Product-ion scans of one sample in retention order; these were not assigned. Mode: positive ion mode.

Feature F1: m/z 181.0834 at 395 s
BEGIN PEAKS
[56.9653, 66]
[57.9352, 5]
[74.0967, 9]
[91.8673, 7]
[97.9915, 24]
[116.0017, 11]
[116.9718, 100]
[117.9696, 5]
[121.1008, 4]
[123.0411, 7]
[134.0128, 5]
[139.9873, 26]
[140.0681, 35]
[181.0838, 9]
END PEAKS

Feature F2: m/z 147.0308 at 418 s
BEGIN PEAKS
[64.9275, 4]
[97.0075, 5]
[105.9538, 4]
[122.0191, 5]
[123.9644, 27]
[124.0148, 100]
[142.0253, 11]
[147.0305, 4]
END PEAKS

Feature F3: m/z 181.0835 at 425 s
BEGIN PEAKS
[56.9652, 67]
[57.9353, 7]
[74.0967, 8]
[97.9914, 24]
[98.9616, 9]
[113.9638, 7]
[116.0022, 10]
[116.9718, 100]
[123.0417, 17]
[127.8966, 5]
[134.0125, 7]
[139.9875, 21]
[140.0683, 58]
[181.0849, 11]
END PEAKS

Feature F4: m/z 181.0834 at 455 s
BEGIN PEAKS
[56.0702, 3]
[56.9653, 23]
[57.9352, 7]
[79.9046, 5]
[97.9914, 11]
[98.9612, 7]
[116.0016, 8]
[116.9718, 100]
[123.0414, 8]
[139.9874, 32]
[140.0681, 29]
[148.9619, 5]
[181.0836, 4]
END PEAKS

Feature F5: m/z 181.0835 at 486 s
BEGIN PEAKS
[56.9653, 14]
[57.9354, 4]
[73.0778, 3]
[74.0967, 6]
[87.1004, 3]
[98.9612, 6]
[113.9634, 4]
[116.9718, 100]
[123.0416, 11]
[131.9747, 4]
[135.1194, 4]
[139.9876, 33]
[140.0681, 39]
[181.0834, 4]
END PEAKS

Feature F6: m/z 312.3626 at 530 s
BEGIN PEAKS
[70.5095, 5]
[71.7067, 5]
[78.6057, 6]
[79.3748, 5]
[94.8759, 6]
[123.5608, 7]
[312.3617, 100]
END PEAKS

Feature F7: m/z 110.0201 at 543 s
BEGIN PEAKS
[67.0545, 3]
[69.0452, 2]
[70.0657, 3]
[77.9990, 14]
[81.0698, 3]
[86.0064, 3]
[87.0041, 100]
[88.0043, 2]
[90.9479, 2]
[96.0093, 12]
[97.0097, 3]
END PEAKS

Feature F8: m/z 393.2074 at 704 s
BEGIN PEAKS
[61.9202, 6]
[91.8678, 12]
[96.0339, 6]
[393.2106, 100]
END PEAKS

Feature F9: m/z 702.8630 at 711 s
BEGIN PEAKS
[72.0066, 3]
[90.9766, 58]
[158.9640, 51]
[226.9513, 100]
[362.9260, 16]
[441.4103, 4]
[534.2886, 4]
[639.9253, 5]
END PEAKS

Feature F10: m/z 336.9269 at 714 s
BEGIN PEAKS
[64.9777, 100]
[200.9518, 15]
[213.1132, 17]
[308.9007, 9]
END PEAKS

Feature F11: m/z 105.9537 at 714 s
BEGIN PEAKS
[60.9868, 11]
[63.9738, 3]
[64.9276, 100]
[65.0263, 4]
[66.0343, 7]
[78.9971, 13]
[80.9524, 4]
[97.0075, 52]
[99.0030, 7]
END PEAKS

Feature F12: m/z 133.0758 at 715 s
BEGIN PEAKS
[64.9277, 4]
[79.9966, 3]
[89.0020, 100]
[90.0006, 18]
[92.9001, 4]
[98.0072, 48]
[99.0059, 10]
[101.0109, 4]
[115.9642, 3]
[117.9594, 20]
[118.9673, 4]
[119.9576, 3]
[123.9641, 3]
[133.0759, 6]
END PEAKS

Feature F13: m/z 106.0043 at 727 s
BEGIN PEAKS
[56.9652, 9]
[60.9869, 11]
[64.9276, 28]
[64.9550, 14]
[65.9408, 33]
[78.9972, 20]
[88.9527, 2]
[92.0180, 2]
[95.0489, 2]
[97.0076, 100]
[99.0032, 9]
END PEAKS

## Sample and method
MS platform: Q Exactive
Sample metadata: material: tauroursodeoxycholic acid; method: C18 reverse phase, positive ESI, Q Exactive; run type: standard
Data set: ONR Primary Bile acids
